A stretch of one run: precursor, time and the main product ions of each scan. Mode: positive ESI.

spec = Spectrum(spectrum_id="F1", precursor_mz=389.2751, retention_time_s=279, ms2={81.0702: 20, 91.0541: 22, 93.0684: 29, 95.0863: 22, 105.0693: 23, 107.0846: 41, 123.0782: 29, 131.0845: 30, 133.1003: 40, 135.1141: 21, 137.0975: 23, 143.0873: 21, 145.1003: 49, 147.1170: 33, 155.0845: 21, 157.1011: 45, 159.1166: 23, 163.1123: 25, 175.1476: 20, 183.1160: 21, 185.1315: 24, 199.1484: 54, 227.1427: 45, 229.1605: 24, 277.1944: 24, 335.2371: 55, 353.2466: 100, 371.2586: 29})

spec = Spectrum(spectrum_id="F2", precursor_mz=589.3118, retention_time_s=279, ms2={299.1386: 22, 301.1528: 4, 343.1661: 17, 344.1731: 9, 346.1917: 8, 348.2076: 16, 349.2086: 3, 392.1986: 11, 393.2090: 5, 395.2243: 7, 405.2090: 6, 406.2128: 14, 407.2210: 4, 413.2364: 7, 421.2368: 14, 422.2416: 5, 431.2463: 5, 447.2159: 5, 464.2183: 80, 465.2246: 73, 466.2323: 100, 467.2370: 27, 468.2406: 4, 493.1928: 10, 511.2048: 10, 529.2137: 5, 571.2947: 3, 589.3030: 20})

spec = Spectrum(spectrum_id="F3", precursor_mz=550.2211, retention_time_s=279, ms2={149.1331: 15, 161.1311: 9, 163.1487: 16, 180.1022: 9, 201.1608: 12, 228.1016: 10, 299.1168: 9, 299.1738: 18, 300.1793: 17, 323.1327: 11, 395.2254: 85, 396.2325: 27, 411.2207: 13, 413.2359: 100, 414.2365: 17, 429.2388: 13, 431.2464: 55, 432.2478: 16, 447.2383: 13, 449.2486: 10, 491.1822: 10, 493.1946: 41, 494.1885: 11, 511.2034: 37, 512.2109: 13, 529.2100: 13, 547.3062: 9, 547.3661: 12})

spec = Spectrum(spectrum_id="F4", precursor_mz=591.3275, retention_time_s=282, ms2={180.0994: 9, 201.1662: 4, 299.1379: 14, 303.1713: 6, 343.1646: 100, 344.1711: 52, 345.1764: 13, 348.2019: 5, 395.2299: 17, 406.2158: 9, 413.2397: 36, 414.2423: 5, 431.2433: 17, 447.2412: 4, 449.2547: 6, 464.2194: 26, 465.2230: 21, 466.2357: 25, 467.2358: 17, 468.2471: 8, 469.2586: 10, 470.2608: 11, 493.1902: 34, 494.2018: 6, 511.2016: 42, 512.2007: 8, 527.1940: 7, 529.2234: 17})

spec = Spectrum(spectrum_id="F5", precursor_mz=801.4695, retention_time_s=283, ms2={148.1120: 11, 180.0998: 10, 209.1272: 9, 210.1336: 10, 291.1730: 12, 303.1699: 96, 304.1774: 14, 305.1866: 6, 373.2736: 5, 374.2088: 9, 387.2193: 6, 388.2177: 8, 499.2913: 17, 500.2994: 10, 509.2655: 5, 511.2915: 100, 512.2927: 34, 513.2275: 5, 513.2985: 9, 515.3655: 5, 595.3489: 4, 644.0042: 5, 673.8943: 5, 676.3783: 11})

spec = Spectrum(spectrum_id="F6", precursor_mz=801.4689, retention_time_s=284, ms2={148.1101: 12, 165.1358: 3, 180.1019: 23, 209.1278: 18, 291.1671: 8, 303.1702: 100, 304.1715: 20, 374.2074: 23, 375.2100: 5, 387.2133: 18, 388.2178: 7, 499.2940: 21, 500.2908: 6, 511.2934: 88, 512.2972: 27, 513.3007: 6, 676.3784: 11, 677.3795: 5})

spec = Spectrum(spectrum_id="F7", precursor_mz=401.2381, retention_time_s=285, ms2={93.0693: 5, 120.0832: 4, 121.0898: 12, 124.0762: 9, 125.0994: 4, 133.0985: 5, 148.1133: 20, 165.0909: 3, 165.1382: 5, 166.0872: 55, 167.0897: 19, 168.0964: 5, 180.1019: 100, 181.1058: 12, 200.1207: 4, 209.1234: 4, 232.1527: 9, 248.1884: 4, 254.1484: 28, 257.1314: 8, 276.1468: 30, 303.1702: 26, 304.1711: 8, 317.1381: 5, 374.2063: 25, 375.2059: 4, 387.2156: 51, 388.2242: 11})

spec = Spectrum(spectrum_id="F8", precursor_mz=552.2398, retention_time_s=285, ms2={107.0857: 5, 121.1026: 5, 175.1503: 5, 194.1267: 5, 357.2765: 4, 383.1407: 4, 395.2263: 70, 396.2258: 20, 399.2187: 5, 411.2310: 5, 413.2370: 100, 414.2401: 25, 415.2476: 7, 429.2352: 4, 431.2453: 38, 432.2493: 17, 433.2489: 6, 447.2561: 5, 449.2541: 5, 457.9452: 5, 493.1920: 62, 494.1995: 24, 511.2036: 42, 512.2021: 13, 513.1998: 6, 527.2007: 6, 529.2537: 4, 549.3960: 4})

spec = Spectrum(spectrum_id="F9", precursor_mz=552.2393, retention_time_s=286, ms2={121.1012: 7, 133.1016: 4, 147.1166: 9, 215.1785: 4, 299.0074: 3, 319.1577: 3, 335.1501: 4, 393.2078: 5, 395.2247: 64, 396.2275: 22, 397.2240: 3, 411.2156: 6, 413.2354: 100, 414.2398: 22, 429.2279: 8, 431.2474: 48, 432.2512: 10, 448.2387: 4, 493.1916: 88, 494.1971: 26, 495.1917: 6, 509.1892: 3, 511.2029: 74, 512.2086: 19, 513.2097: 7, 527.1949: 9, 528.2061: 5, 549.3604: 6})

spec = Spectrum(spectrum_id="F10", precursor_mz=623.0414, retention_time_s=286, ms2={331.9509: 8, 351.9607: 5, 393.9724: 9, 413.9775: 12, 415.9741: 11, 455.9854: 13, 457.9875: 5, 475.9917: 21, 477.9915: 27, 540.0068: 100, 541.0073: 11, 558.0135: 26})

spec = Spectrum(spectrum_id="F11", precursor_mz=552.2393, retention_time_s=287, ms2={142.9395: 10, 147.1167: 10, 158.0898: 8, 393.2087: 35, 395.2255: 67, 396.2347: 19, 411.2179: 55, 412.2210: 21, 413.2353: 100, 414.2379: 29, 428.2132: 9, 429.2351: 28, 431.2472: 53, 432.2522: 14, 447.2462: 16, 449.2426: 7, 491.1757: 19, 493.1946: 66, 494.2003: 26, 509.1941: 19, 510.1873: 8, 511.2007: 58, 512.2050: 24, 527.1967: 18, 549.3042: 7, 549.3416: 8, 549.4008: 68, 550.4031: 27})

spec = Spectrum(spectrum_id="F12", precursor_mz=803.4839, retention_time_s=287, ms2={148.1135: 16, 180.1021: 55, 181.1027: 7, 209.1278: 40, 210.1318: 7, 291.1684: 13, 293.1819: 6, 303.1711: 84, 304.1722: 18, 305.1863: 35, 306.1884: 4, 355.2642: 3, 374.2074: 12, 375.2094: 8, 387.2176: 23, 388.2233: 13, 499.2939: 29, 500.2955: 13, 501.3065: 15, 502.3069: 6, 511.2921: 100, 512.2972: 32, 513.3092: 69, 514.3104: 18, 515.3068: 5, 678.3837: 3, 679.3798: 3})

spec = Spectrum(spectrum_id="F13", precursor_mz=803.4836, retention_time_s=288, ms2={148.1097: 9, 165.1374: 5, 180.1027: 29, 209.1284: 41, 291.1751: 13, 303.1713: 100, 304.1762: 12, 305.1847: 19, 306.1895: 5, 319.2403: 5, 355.2631: 9, 356.2596: 5, 374.2113: 15, 375.2098: 7, 387.2104: 16, 388.2175: 9, 431.2845: 5, 432.2782: 5, 499.2971: 33, 500.2959: 9, 501.3165: 9, 502.3164: 5, 511.2907: 75, 512.2962: 43, 513.3077: 77, 514.3127: 36, 515.3214: 8, 679.3812: 5})

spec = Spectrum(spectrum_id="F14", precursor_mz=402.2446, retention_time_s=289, ms2={83.0884: 7, 126.0884: 7, 148.1126: 19, 149.1148: 6, 150.0944: 6, 165.1382: 4, 166.0872: 34, 167.0866: 7, 168.0999: 32, 169.1057: 7, 173.1311: 4, 180.1008: 100, 181.1054: 16, 192.1013: 7, 209.1247: 5, 268.1501: 5, 275.1768: 7, 303.1704: 10, 329.1800: 6, 339.6924: 5, 345.0384: 4, 374.2074: 12, 375.2079: 6, 377.0964: 4, 386.2051: 8, 387.2200: 23, 388.2277: 16, 389.2206: 7})

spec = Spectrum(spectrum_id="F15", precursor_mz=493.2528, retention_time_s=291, ms2={107.0875: 6, 119.0846: 8, 173.1362: 7, 199.1426: 6, 248.9442: 6, 355.2605: 6, 363.1895: 6, 395.2535: 100, 396.2597: 16, 411.2175: 16, 412.2204: 8, 429.2357: 11, 431.2615: 6, 447.2446: 17, 448.2432: 7, 465.2521: 14, 466.2532: 10, 483.2656: 9, 491.3376: 27})

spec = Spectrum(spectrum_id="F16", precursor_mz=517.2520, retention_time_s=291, ms2={84.0783: 9, 95.0483: 8, 119.0839: 10, 142.9380: 96, 147.0457: 8, 147.1156: 13, 162.1115: 100, 163.1162: 15, 173.0957: 11, 177.0909: 8, 185.0956: 19, 199.1083: 14, 215.1072: 12, 223.1107: 8, 237.1277: 15, 245.1192: 14, 249.1317: 10, 283.1311: 8, 309.1463: 9, 313.1599: 9, 379.1880: 10, 395.2556: 100, 396.2649: 21, 436.2510: 7, 485.3761: 25, 486.3768: 8, 503.3864: 15, 515.2077: 9})

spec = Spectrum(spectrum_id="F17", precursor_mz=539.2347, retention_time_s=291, ms2={122.0151: 6, 162.1118: 100, 163.1159: 7, 164.9203: 6, 301.1420: 7, 314.1666: 7, 337.1593: 11, 390.1884: 6, 398.1936: 6, 411.2260: 9, 413.2418: 7, 469.2473: 6, 472.1567: 7, 479.2031: 7, 480.2037: 6, 481.2002: 13, 513.2045: 6, 520.2363: 6, 521.2039: 6, 537.2889: 6, 539.2322: 59})

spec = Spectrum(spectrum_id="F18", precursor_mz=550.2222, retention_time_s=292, ms2={199.1525: 8, 213.9678: 9, 296.1512: 9, 393.2088: 24, 394.2081: 10, 395.1485: 7, 395.2274: 6, 411.2231: 34, 412.2286: 20, 429.2281: 30, 430.2349: 16, 431.2390: 10, 435.2389: 7, 445.2258: 6, 447.2416: 67, 448.2426: 21, 465.2481: 9, 491.1678: 6, 493.2006: 8, 509.1910: 27, 510.1977: 9, 527.1985: 100, 528.2015: 34, 529.1970: 10, 545.2022: 20, 546.2101: 9, 547.3284: 8, 548.3605: 11})

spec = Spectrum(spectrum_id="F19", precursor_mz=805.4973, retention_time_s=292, ms2={148.1109: 11, 180.1014: 100, 181.1064: 12, 209.1268: 36, 210.1303: 8, 293.1838: 13, 303.1713: 6, 305.1849: 62, 306.1884: 32, 341.2457: 6, 388.1875: 5, 388.2340: 6, 389.2247: 6, 401.2673: 5, 463.2393: 6, 501.3035: 30, 502.3103: 15, 513.3070: 98, 514.3135: 33, 515.3069: 10})

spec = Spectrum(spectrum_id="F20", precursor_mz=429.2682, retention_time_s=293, ms2={85.0660: 16, 109.1016: 10, 158.1007: 11, 159.1170: 17, 160.1212: 13, 181.1223: 14, 185.1298: 17, 187.1129: 11, 193.1238: 10, 199.1444: 16, 200.1524: 11, 211.1474: 12, 229.1563: 10, 243.1740: 10, 245.1543: 13, 246.1577: 10, 269.1098: 23, 271.1683: 21, 317.2254: 18, 335.2364: 56, 336.2377: 30, 353.2483: 92, 354.2505: 41, 355.2537: 13, 371.2635: 27, 372.2595: 12, 409.2048: 39, 427.2132: 100})

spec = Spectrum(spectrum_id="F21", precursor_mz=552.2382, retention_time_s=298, ms2={121.1010: 7, 149.1315: 9, 172.9429: 6, 180.1028: 8, 181.0815: 7, 201.1633: 6, 236.9727: 6, 249.0752: 6, 395.2267: 42, 396.2333: 11, 411.2167: 9, 413.2344: 100, 414.2385: 44, 431.2473: 62, 432.2469: 16, 447.2362: 6, 449.2627: 15, 450.2590: 7, 475.3381: 9, 493.1948: 56, 494.2029: 17, 511.2073: 53, 512.2044: 10, 528.2121: 6, 529.2108: 32, 530.2202: 11, 531.2044: 6, 549.3686: 6})

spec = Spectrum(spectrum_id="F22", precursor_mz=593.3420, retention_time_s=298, ms2={126.0884: 8, 180.1023: 83, 181.1055: 14, 301.1542: 61, 302.1572: 23, 303.1698: 43, 304.1728: 16, 343.1668: 100, 344.1697: 88, 345.1725: 15, 413.2430: 8, 414.2426: 6, 431.2542: 8, 449.2491: 6, 450.2481: 6, 451.2381: 6, 467.2400: 17, 468.2493: 7, 469.2569: 23, 470.2625: 31, 471.2699: 7, 493.1952: 12, 511.2016: 22, 529.2141: 33, 530.2121: 5, 553.2601: 5, 591.3136: 31, 593.3394: 19})

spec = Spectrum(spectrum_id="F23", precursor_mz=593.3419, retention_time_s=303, ms2={180.1002: 33, 181.1061: 6, 250.1090: 3, 250.9479: 3, 267.1506: 4, 299.1299: 4, 301.1584: 6, 303.1713: 38, 304.1744: 7, 343.1641: 100, 344.1706: 41, 345.1762: 20, 346.1421: 5, 430.9251: 4, 447.7922: 4, 466.2317: 10, 467.2397: 10, 468.2472: 4, 469.2539: 8, 470.2684: 5, 471.2595: 7, 546.8655: 4, 555.2706: 4, 571.2557: 4, 590.3979: 4, 591.3174: 18})

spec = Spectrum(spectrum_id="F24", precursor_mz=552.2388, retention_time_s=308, ms2={81.0701: 5, 107.0845: 4, 121.1015: 3, 135.1143: 4, 161.1340: 4, 215.1769: 4, 272.9963: 3, 349.0609: 6, 357.2798: 10, 395.2264: 67, 396.2300: 16, 413.2367: 100, 414.2416: 21, 415.2428: 5, 431.2473: 44, 432.2515: 11, 449.2578: 12, 493.1937: 77, 494.1974: 18, 495.1954: 7, 511.2051: 82, 512.2065: 30, 513.2059: 5, 514.2117: 3, 529.2142: 79, 530.2149: 18, 531.2151: 4, 547.2262: 17})

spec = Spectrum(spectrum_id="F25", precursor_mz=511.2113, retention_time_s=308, ms2={72.0806: 5, 147.1137: 6, 161.1337: 7, 180.0983: 5, 182.0829: 5, 204.1827: 7, 215.1795: 5, 229.1933: 5, 352.1698: 5, 357.2782: 15, 358.2789: 5, 395.2263: 39, 396.2288: 9, 399.1135: 8, 413.2350: 49, 413.3433: 5, 414.2422: 16, 417.2440: 7, 431.2451: 20, 432.2498: 12, 433.2548: 4, 447.2457: 4, 449.2563: 7, 450.7313: 5, 475.1823: 5, 493.1939: 82, 494.1954: 20, 511.2043: 100})

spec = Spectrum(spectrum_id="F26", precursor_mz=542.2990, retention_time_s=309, ms2={103.0394: 9, 162.1116: 100, 163.1138: 13, 164.9221: 6, 180.1018: 5, 288.1704: 4, 339.1726: 10, 357.2761: 6, 377.2495: 4, 381.1784: 5, 413.2328: 4, 420.2304: 9, 422.2443: 4, 483.2187: 7, 484.2150: 4})

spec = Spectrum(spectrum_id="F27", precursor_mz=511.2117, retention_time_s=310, ms2={79.0506: 5, 109.1011: 5, 110.0723: 4, 156.0755: 4, 161.1304: 5, 163.1471: 4, 167.1045: 4, 267.0959: 4, 297.1254: 7, 305.1515: 8, 332.1610: 5, 350.0659: 4, 357.2792: 5, 395.2249: 80, 396.2311: 21, 397.2318: 4, 413.2336: 100, 414.2390: 33, 415.2390: 9, 416.2379: 4, 431.2442: 43, 432.2424: 10, 433.2417: 5, 449.2610: 6, 493.1917: 32, 494.1985: 10, 495.1958: 5, 509.3305: 5})

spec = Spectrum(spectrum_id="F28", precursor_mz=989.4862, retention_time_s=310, ms2={142.9374: 6, 357.2789: 8, 397.2732: 15, 398.2759: 6, 517.2206: 100, 518.2273: 30, 519.2269: 9, 535.2268: 17, 615.1682: 4, 793.5204: 5, 885.4757: 4, 887.4822: 23, 888.4939: 5, 889.4861: 6, 891.4930: 6, 909.5162: 26, 910.5103: 10, 911.5071: 7})

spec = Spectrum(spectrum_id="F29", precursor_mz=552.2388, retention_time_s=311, ms2={105.0693: 5, 107.0854: 5, 121.1013: 6, 133.0999: 7, 147.1172: 6, 161.1328: 5, 201.1638: 8, 215.1786: 8, 377.2853: 6, 395.2245: 58, 395.2927: 9, 396.2271: 14, 413.2364: 100, 414.2390: 25, 431.2461: 33, 432.2530: 7, 449.2574: 8, 493.1935: 58, 494.1947: 16, 511.2034: 58, 512.2084: 21, 513.2009: 6, 516.3157: 14, 518.3208: 6, 529.2146: 51, 530.2169: 12, 534.3224: 8, 547.2264: 11})

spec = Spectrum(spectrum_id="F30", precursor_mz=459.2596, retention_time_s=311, ms2={102.0923: 5, 103.0391: 15, 109.1010: 3, 162.1116: 100, 163.1178: 5, 212.1657: 3, 298.1474: 6, 299.1498: 6, 316.1529: 6, 400.1833: 11, 401.1851: 4, 419.2143: 4})

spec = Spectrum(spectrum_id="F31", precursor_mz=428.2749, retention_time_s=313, ms2={337.2529: 4, 355.2632: 100, 356.2669: 27, 357.2690: 3, 373.2740: 10})

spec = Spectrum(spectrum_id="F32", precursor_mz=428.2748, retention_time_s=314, ms2={337.2552: 3, 355.2628: 100, 356.2664: 25, 357.2684: 4, 373.2743: 9, 374.2792: 4})

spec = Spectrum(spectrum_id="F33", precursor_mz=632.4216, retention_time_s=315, ms2={180.1022: 5, 245.1631: 6, 319.2484: 6, 337.2539: 7, 355.2623: 100, 356.2679: 29, 357.2684: 9, 373.2758: 42, 374.2774: 17, 428.2737: 9, 429.2736: 5, 431.2689: 16, 437.2674: 7, 465.2524: 12, 483.2628: 7, 489.2303: 6, 507.1483: 5, 529.2344: 7, 544.2333: 5, 573.3115: 5, 630.3880: 8})

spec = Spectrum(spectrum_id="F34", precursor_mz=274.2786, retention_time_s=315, ms2={70.0658: 72, 79.0538: 15, 81.0696: 24, 84.9608: 15, 88.0774: 19, 89.0785: 12, 97.9697: 13, 102.0910: 13, 105.0709: 24, 106.0863: 36, 117.0645: 12, 129.0407: 19, 140.9181: 15, 144.0393: 14, 158.9333: 11, 203.0609: 13, 230.2442: 16, 230.9591: 14, 237.0814: 12, 256.2631: 100, 257.2665: 33, 271.1236: 12})

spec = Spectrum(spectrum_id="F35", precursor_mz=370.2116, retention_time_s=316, ms2={93.0687: 16, 95.0863: 20, 105.0695: 23, 107.0855: 21, 109.1024: 16, 119.0845: 36, 131.0851: 17, 133.1017: 15, 135.1170: 13, 143.0875: 11, 145.1016: 40, 147.1165: 23, 159.1170: 25, 171.1165: 26, 173.1324: 18, 185.1327: 37, 197.1307: 17, 199.1482: 29, 201.1601: 12, 209.1317: 13, 213.1634: 30, 227.1411: 12, 227.1805: 36, 239.1794: 63, 245.1542: 13, 254.2037: 27, 273.1828: 15, 355.2624: 100})

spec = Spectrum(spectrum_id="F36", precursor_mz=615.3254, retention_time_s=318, ms2={146.0579: 4, 180.1027: 8, 190.0834: 4, 202.0840: 35, 203.0888: 4, 281.1634: 4, 303.1688: 5, 313.1521: 100, 314.1547: 18, 325.1522: 49, 326.1556: 15, 490.2312: 9})

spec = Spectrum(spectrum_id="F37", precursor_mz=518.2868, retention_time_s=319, ms2={105.0682: 3, 107.0873: 4, 134.1076: 3, 142.9380: 6, 177.1651: 3, 180.1015: 13, 201.1628: 5, 215.1814: 3, 303.1727: 5, 347.1251: 5, 395.2231: 19, 396.2328: 8, 413.2357: 73, 414.2416: 17, 431.2460: 96, 432.2502: 22, 447.2370: 4, 449.2569: 100, 450.2620: 27, 451.2617: 8, 452.2514: 3, 467.2712: 13, 468.2753: 4, 477.2631: 7, 478.2601: 6, 485.2861: 4, 515.2555: 6})

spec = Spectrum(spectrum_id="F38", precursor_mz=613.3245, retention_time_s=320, ms2={180.1016: 56, 181.1061: 6, 202.0840: 18, 303.1704: 61, 304.1737: 11, 305.1838: 12, 306.1880: 5, 313.1514: 100, 314.1568: 12, 315.1671: 31, 316.1751: 4, 325.1527: 79, 326.1565: 9, 327.1693: 10, 365.1376: 4, 454.2002: 5, 468.2478: 3, 470.2621: 7, 492.2504: 7, 508.2148: 8, 510.2253: 4, 596.3493: 3})

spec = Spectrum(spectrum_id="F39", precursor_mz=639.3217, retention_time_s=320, ms2={180.1013: 21, 224.0645: 53, 313.1546: 18, 315.1645: 8, 335.1322: 100, 336.1413: 22, 337.1477: 24, 345.1395: 26, 347.1345: 57, 348.1310: 9, 350.1435: 6, 369.1273: 11, 369.1571: 7, 387.1306: 6, 388.1365: 8, 390.1439: 7, 494.2129: 13, 496.2163: 9, 497.2378: 6, 511.2135: 7, 512.2287: 12, 513.2109: 10, 514.2289: 21, 515.2496: 12, 619.3081: 32, 620.3114: 21, 621.3167: 6, 637.2964: 19})

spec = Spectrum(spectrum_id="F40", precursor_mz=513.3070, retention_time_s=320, ms2={180.1012: 100, 181.1055: 12, 303.1693: 50, 304.1779: 9, 305.1836: 9, 316.1420: 12, 317.1525: 47, 318.1564: 8, 319.1477: 4, 326.1515: 8, 329.1175: 13, 330.1237: 4, 331.1391: 12, 332.1309: 4, 347.1305: 19, 349.1413: 28, 350.1480: 6, 357.2813: 8, 365.1375: 30, 367.1536: 26, 368.1584: 11, 413.2345: 5, 431.2464: 10, 449.2586: 11, 454.2062: 4, 467.2658: 10, 475.3051: 5, 485.2793: 6})

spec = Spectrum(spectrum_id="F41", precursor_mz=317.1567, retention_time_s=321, ms2={124.0755: 10, 138.0897: 8, 180.1019: 100, 181.1039: 12, 204.0327: 12, 206.0475: 18, 222.0438: 20, 224.0597: 15, 240.0522: 16, 242.0693: 10, 258.0651: 8})

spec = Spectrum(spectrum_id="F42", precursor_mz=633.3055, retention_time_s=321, ms2={180.1005: 27, 303.1737: 11, 329.1196: 43, 330.1193: 13, 331.1340: 18, 335.1380: 11, 341.1176: 17, 347.1291: 78, 348.1263: 21, 349.1421: 25, 350.1416: 11, 357.2802: 24, 359.1247: 11, 361.1355: 12, 365.1383: 100, 366.1444: 20, 367.1547: 46, 368.1579: 11, 385.1375: 11, 414.2366: 14, 431.2446: 12, 454.2019: 33, 508.2080: 61, 509.2189: 24, 510.2246: 17, 512.2054: 17, 631.2819: 57, 633.2964: 71})

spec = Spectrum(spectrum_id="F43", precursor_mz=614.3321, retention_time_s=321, ms2={180.1018: 17, 202.0837: 10, 303.1700: 18, 304.1764: 4, 305.1830: 3, 313.1526: 100, 314.1564: 15, 315.1676: 22, 325.1524: 63, 326.1548: 10, 327.1667: 12, 490.2290: 6, 492.2467: 4, 508.2126: 3})

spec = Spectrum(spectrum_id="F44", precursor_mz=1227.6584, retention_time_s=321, ms2={305.1841: 4, 615.3127: 37, 616.3153: 12, 617.3282: 30, 618.3344: 8, 631.2795: 26, 632.2864: 6, 633.2986: 31, 634.2961: 22, 635.2817: 4, 637.2996: 36, 638.2953: 10, 639.3116: 23, 640.3127: 4, 653.2617: 3, 655.2784: 3, 1223.6080: 25, 1224.6127: 24, 1225.4939: 4, 1225.6204: 100})

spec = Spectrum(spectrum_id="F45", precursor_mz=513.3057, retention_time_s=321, ms2={180.1013: 100, 181.1040: 15, 259.1807: 5, 303.1699: 82, 304.1721: 14, 305.1841: 8, 316.1425: 40, 317.1515: 44, 318.1544: 4, 319.1452: 3, 329.1163: 28, 330.1219: 6, 331.1317: 10, 347.1283: 55, 348.1286: 9, 349.1434: 16, 350.1499: 4, 357.2769: 4, 365.1371: 45, 366.1415: 11, 367.1538: 24, 368.1571: 5, 413.2363: 5, 431.2455: 10, 449.2586: 12, 467.2673: 29, 468.2649: 3})

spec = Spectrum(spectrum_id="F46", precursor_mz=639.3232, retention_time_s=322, ms2={180.0996: 11, 212.0689: 9, 224.0666: 35, 313.1488: 16, 314.1541: 9, 315.1672: 8, 335.1338: 100, 336.1398: 17, 337.1518: 19, 347.1358: 33, 348.1339: 9, 353.1415: 7, 357.2736: 8, 358.2864: 9, 365.1441: 9, 387.1303: 23, 388.1332: 7, 389.1491: 14, 494.2219: 7, 510.2216: 8, 512.2137: 23, 514.2278: 15, 515.2399: 7, 617.2937: 19, 618.2932: 7, 619.3134: 13, 620.3244: 9, 637.2964: 37})

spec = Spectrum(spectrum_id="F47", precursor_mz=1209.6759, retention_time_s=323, ms2={615.3149: 100, 616.3190: 36, 617.3281: 34, 618.3317: 9, 619.3400: 5})

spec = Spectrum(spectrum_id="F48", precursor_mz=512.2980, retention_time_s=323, ms2={124.0761: 6, 166.0884: 3, 180.1024: 100, 181.1050: 13, 259.1823: 3, 303.1703: 62, 304.1746: 16, 305.1842: 5, 316.1454: 43, 317.1489: 20, 318.1464: 6, 329.1171: 27, 330.1234: 3, 331.1345: 7, 347.1272: 64, 348.1300: 10, 349.1443: 16, 357.2797: 4, 365.1382: 57, 366.1460: 14, 367.1515: 18, 431.2472: 3, 449.2632: 4, 467.2699: 8, 468.2679: 4})

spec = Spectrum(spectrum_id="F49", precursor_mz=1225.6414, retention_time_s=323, ms2={410.1409: 3, 594.3309: 3, 615.3149: 34, 616.3180: 18, 617.3260: 11, 631.2773: 35, 632.2830: 19, 633.2958: 20, 633.7899: 4, 634.3006: 7, 635.2770: 5, 636.2969: 4, 637.2996: 47, 638.3027: 11, 639.3076: 4, 1223.5131: 4, 1223.6082: 100})

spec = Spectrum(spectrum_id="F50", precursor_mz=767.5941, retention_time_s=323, ms2={149.1317: 4, 161.1320: 4, 163.1452: 5, 175.1474: 4, 180.1028: 5, 181.1236: 4, 189.1645: 4, 201.1623: 7, 215.1772: 4, 243.2075: 4, 261.1812: 4, 274.1966: 3, 275.2055: 3, 339.2686: 12, 357.2347: 3, 357.2774: 100, 358.2792: 27, 359.2880: 4, 435.0881: 3, 508.2186: 3, 541.2833: 4, 631.2906: 6})

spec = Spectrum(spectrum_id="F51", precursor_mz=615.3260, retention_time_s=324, ms2={146.0571: 4, 148.0725: 7, 180.1015: 34, 181.1055: 4, 202.0836: 69, 203.0872: 5, 281.1617: 4, 303.1706: 7, 313.1523: 100, 314.1546: 17, 315.1677: 61, 316.1730: 4, 325.1529: 50, 326.1546: 9, 327.1670: 17, 347.1276: 4, 349.1441: 3, 365.1364: 3, 367.1573: 6, 413.2383: 3, 490.2321: 5, 510.2249: 4})

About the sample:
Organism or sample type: Homo sapiens
Instrument: maXis
Preparation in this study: Fecal extracts analysed by C18 reversed-phase UHPLC coupled to a high-resolution Q-Exactive mass spectrometer.
Sample: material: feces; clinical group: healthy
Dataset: IBD Severity Part 2 Human Samples
